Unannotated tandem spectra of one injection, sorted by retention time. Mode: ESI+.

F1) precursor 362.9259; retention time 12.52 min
90.9774	8
105.0333	100
105.0556	10
106.0408	14
158.9577	5
163.0740	16
189.9978	5
249.0883	8
270.1458	7
305.1617	6
361.1899	5

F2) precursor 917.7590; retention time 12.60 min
111.1217	26
159.1178	21
179.1396	20
183.2083	22
226.9502	42
261.1039	20
342.8613	21
362.9297	36
442.3636	23
555.3903	22
586.5576	20
879.7484	26
915.7421	36
917.7541	100

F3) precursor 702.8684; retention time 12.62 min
158.9693	19
163.0660	7
226.9494	42
239.9900	8
273.1919	9
295.9129	9
297.2831	7
337.1030	9
353.3387	8
357.2855	8
362.9247	11
365.1353	100
366.1466	7
447.3678	7

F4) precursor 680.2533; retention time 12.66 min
226.9469	1
243.0981	2
337.1027	50
338.1063	8
339.1100	2
365.1344	100
366.1383	23
367.1395	3

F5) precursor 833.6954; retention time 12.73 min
115.0725	10
133.1005	10
157.1201	10
175.1326	24
179.1094	8
226.9518	29
368.2703	8
547.4118	23
549.4257	52
550.4351	11
551.4317	10
795.5491	9
831.6860	33
833.6954	100

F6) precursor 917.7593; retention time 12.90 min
157.1204	30
226.9543	56
337.0917	28
341.3072	30
352.8932	31
414.3864	41
427.2344	37
507.3287	35
616.4995	44
616.5902	31
633.5031	29
913.6369	34
915.7305	55
917.7720	100

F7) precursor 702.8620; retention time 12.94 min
90.9712	7
133.0846	7
158.9650	24
163.0754	15
179.1444	7
226.9499	24
249.8943	7
293.2005	7
317.2189	7
362.9172	17
365.1342	100
389.0391	8
446.2300	7
581.9203	7

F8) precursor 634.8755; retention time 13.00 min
158.9487	8
158.9651	9
200.8564	11
226.9493	100
249.9190	8
252.8737	12
277.1815	12
322.1313	8
337.1071	20
362.9268	13
365.1312	15
430.9198	16
467.3053	12
612.4270	7

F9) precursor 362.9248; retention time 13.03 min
77.0429	6
105.0336	100
105.0580	10
106.0354	5
122.0761	5
158.9644	3
163.0748	18
163.1539	4
164.0746	14
238.1311	8
243.0992	5
259.0859	4
303.1583	4
360.2042	5

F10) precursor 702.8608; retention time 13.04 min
117.0552	5
158.9610	10
163.0733	8
163.1668	5
218.9148	7
226.9494	34
243.1014	4
294.9272	6
362.9268	9
365.1341	100
395.3826	4
430.9238	6
447.3556	7
679.4695	5

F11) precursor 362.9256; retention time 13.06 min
105.0342	100
105.0630	5
106.0358	6
158.9548	5
163.0743	25
164.0843	10
165.0844	5
176.9999	5
239.1444	4
305.1682	4
361.1528	6

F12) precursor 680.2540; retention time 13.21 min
216.9215	2
243.0948	1
337.1024	40
338.1078	8
339.1106	1
365.1340	100
366.1379	25
367.1375	3
368.1393	2

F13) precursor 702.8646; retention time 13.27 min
151.1493	5
158.9610	19
184.0792	7
226.9504	100
227.9580	7
228.9535	4
294.9429	5
337.1026	6
353.9807	4
362.9236	39
363.9305	4
365.1302	35
420.8909	5
430.9121	11

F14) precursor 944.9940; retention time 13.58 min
163.0654	22
266.9120	23
405.0160	64
434.0494	17
849.5319	15
912.4701	14
945.0033	100

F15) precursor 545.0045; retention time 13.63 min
109.0461	7
215.0235	19
233.0811	10
324.0149	9
337.1017	100
338.1140	8
376.7150	11
376.7470	7
389.0892	15
390.0839	7
393.0795	14
399.0754	16
400.0902	13
417.0800	18

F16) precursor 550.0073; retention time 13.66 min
90.0192	5
115.9620	5
116.9597	5
133.9701	21
151.9817	7
233.0781	6
238.0256	7
249.0549	6
337.1021	100
338.1130	8
365.1290	6
390.7755	5
453.9702	7
471.4770	7

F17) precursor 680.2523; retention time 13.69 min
243.0898	2
337.1021	58
337.3200	2
338.1065	16
359.3617	1
365.1352	100
366.1369	19
367.1433	4
460.8538	1
467.0113	1
490.8307	1
557.9637	1
619.6239	1
657.6900	1

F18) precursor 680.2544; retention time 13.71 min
330.9325	1
337.1042	53
338.1049	8
340.1147	2
365.1352	100
366.1372	28
367.1361	4
368.6513	1
465.2711	1
606.9979	1
621.3264	1

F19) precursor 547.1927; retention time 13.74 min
133.9689	10
176.9804	6
233.0365	7
233.0777	9
233.0992	9
297.1260	6
337.1037	100
338.1040	18
339.1085	6
343.0368	7
359.8797	7
403.8734	7
427.1493	6
526.0118	8

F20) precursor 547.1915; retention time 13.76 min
95.0103	6
133.9730	10
233.0835	13
234.0803	8
249.9288	6
253.0781	7
324.7556	6
337.1047	100
337.2015	5
338.1096	20
389.0961	6
399.0738	9
424.0368	5
489.9385	6

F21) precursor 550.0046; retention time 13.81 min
117.9361	10
117.9588	12
151.9799	8
220.9925	8
233.0723	17
337.1009	100
338.1040	33
365.1288	8
379.7172	8
399.0820	11
403.7592	12
472.7636	8
480.4911	11
510.4964	8

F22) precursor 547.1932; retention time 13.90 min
164.9247	4
212.7631	4
233.0827	11
283.0180	4
287.8513	4
308.0771	4
337.1009	100
338.1117	15
343.1485	4
399.0725	7
408.8487	4
417.1013	5
470.1249	5
531.7589	6

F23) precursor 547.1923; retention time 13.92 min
149.0571	3
164.9188	5
233.0743	11
290.8522	5
317.0326	5
337.1033	100
338.1077	30
360.8655	4
366.1313	4
367.9171	4
371.0927	3
407.0055	3
435.0534	3
458.6978	4

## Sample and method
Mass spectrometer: maXis
Study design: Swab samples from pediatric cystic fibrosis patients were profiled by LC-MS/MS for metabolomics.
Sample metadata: run type: pooled QC; method: maXis LC-MS/MS
Data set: Pediatric CF samples
Keywords: Cystic fibrosis, pediatric
Accession: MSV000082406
